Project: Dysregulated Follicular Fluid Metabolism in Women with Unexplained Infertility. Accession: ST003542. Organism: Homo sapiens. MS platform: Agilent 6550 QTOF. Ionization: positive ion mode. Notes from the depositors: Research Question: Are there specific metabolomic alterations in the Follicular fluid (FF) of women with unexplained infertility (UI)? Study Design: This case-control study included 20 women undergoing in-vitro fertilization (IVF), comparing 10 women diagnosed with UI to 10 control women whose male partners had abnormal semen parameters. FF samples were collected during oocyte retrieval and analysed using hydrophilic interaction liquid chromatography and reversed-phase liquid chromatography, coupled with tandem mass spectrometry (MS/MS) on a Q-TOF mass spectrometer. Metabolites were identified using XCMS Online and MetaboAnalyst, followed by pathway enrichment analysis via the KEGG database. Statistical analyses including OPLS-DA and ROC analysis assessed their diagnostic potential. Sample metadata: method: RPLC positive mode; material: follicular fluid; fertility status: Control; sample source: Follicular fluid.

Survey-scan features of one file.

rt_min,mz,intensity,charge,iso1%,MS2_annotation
0.98,127.022,1.2e6,-,-,
0.98,185.064,1.2e6,-,-,
0.98,143.000,6.9e5,-,-,
0.98,129.992,4.0e5,-,-,
0.98,186.064,2.9e5,-,-,
0.98,107.042,2.6e5,1,2,
0.98,172.056,2.4e5,-,-,
0.98,201.041,1.8e5,-,-,
0.98,175.034,1.8e5,-,-,
0.98,188.033,1.1e5,-,-,
0.98,136.063,8.7e4,-,-,
0.98,177.031,7.6e4,-,-,
0.98,176.035,3.9e4,-,-,
1.09,131.116,4.8e5,-,-,
1.09,203.050,4.0e5,1,6,
1.09,352.893,2.7e4,-,-,
1.17,135.001,7.8e4,1,4,
1.21,283.067,2.7e6,1,9,
1.21,277.059,9.2e5,1,8,
1.21,543.146,4.8e5,1,18,
1.21,299.040,3.2e5,1,9,
1.21,175.116,1.1e5,1,7,
1.21,537.135,3.6e4,-,-,
1.21,169.056,2.6e4,-,-,
1.21,191.037,2.2e4,-,-,
1.21,476.997,1.8e4,-,-,
1.26,261.085,6.3e6,1,8,
1.26,499.182,1.4e6,1,18,
1.26,521.164,6.5e5,1,19,
1.26,759.260,1.6e5,1,26,
1.26,781.242,1.6e5,1,26,
1.26,737.278,1.4e5,-,-,
1.26,477.199,1.3e5,1,20,C16H37N4O8S2+
1.26,803.224,1.2e5,1,27,
1.26,352.160,1.0e5,1,15,
1.26,601.103,8.9e4,1,21,
1.26,374.142,6.5e4,-,-,
1.26,515.153,4.2e4,-,-,
1.26,341.024,3.4e4,1,10,
1.26,659.060,2.7e4,1,22,
1.26,861.181,2.0e4,-,-,
1.26,157.131,1.7e4,-,-,
1.26,156.074,1.7e4,-,-,
1.26,413.212,1.6e4,-,-,
1.33,239.103,2.1e6,1,9,
1.33,114.065,4.3e5,1,4,
1.33,354.164,3.6e4,-,-,
1.33,132.076,3.5e4,-,-,
1.33,210.047,2.1e4,1,11,
1.33,158.061,2.0e4,-,-,
1.33,176.063,2.0e4,-,-,
1.37,116.069,2.0e5,1,6,
1.37,132.100,6.8e4,1,8,
1.37,130.048,3.3e4,1,11,
1.37,291.068,2.7e4,1,15,
1.37,159.147,2.7e4,-,-,
1.37,173.076,2.2e4,1,6,
1.37,222.109,1.6e4,-,-,
1.44,120.079,3.0e5,1,8,C8H10N+
1.44,269.086,1.5e5,1,14,
1.44,166.084,1.3e5,1,9,
1.44,160.094,9.4e4,1,8,
1.44,293.239,3.9e4,1,16,
1.44,103.053,3.6e4,1,11,
1.44,164.918,2.7e4,-,-,
1.51,162.110,3.5e6,1,7,
1.51,208.151,2.7e4,1,12,
1.51,102.090,2.4e4,-,-,
1.51,139.071,1.7e4,-,-,
1.57,181.070,2.8e5,1,7,
1.57,187.105,1.1e5,-,-,
1.57,247.104,8.2e4,1,15,
1.57,159.089,5.5e4,-,-,
1.57,201.099,5.1e4,1,12,
1.57,158.151,4.0e4,-,-,
1.57,130.063,3.6e4,1,11,
1.57,205.094,2.0e4,1,13,
1.57,129.992,1.8e4,-,-,
1.63,130.084,6.0e4,1,7,
1.63,113.106,2.8e4,-,-,
1.63,172.094,2.1e4,-,-,
1.76,104.106,1.3e6,1,4,
1.76,221.183,2.0e4,1,10,
1.83,118.085,2.4e6,1,5,
1.83,235.162,2.6e4,1,14,C10H23N2O4+
1.83,257.143,2.3e4,-,-,
1.83,140.066,2.2e4,1,7,
2.02,258.106,5.4e4,1,10,C8H21NO6P+
2.08,138.053,8.6e4,1,9,
2.15,187.142,2.9e5,1,10,
2.15,146.115,9.1e4,1,8,
2.15,236.146,2.1e4,1,14,
2.22,131.116,3.1e4,-,-,
2.22,114.064,1.7e4,-,-,
2.35,153.064,5.2e4,-,-,
2.42,195.085,7.1e5,1,9,
2.42,136.037,3.0e4,1,10,
2.42,154.048,2.3e4,1,10,
2.48,204.120,1.2e6,1,9,
2.54,302.192,3.9e4,1,20,C15H28NO5+
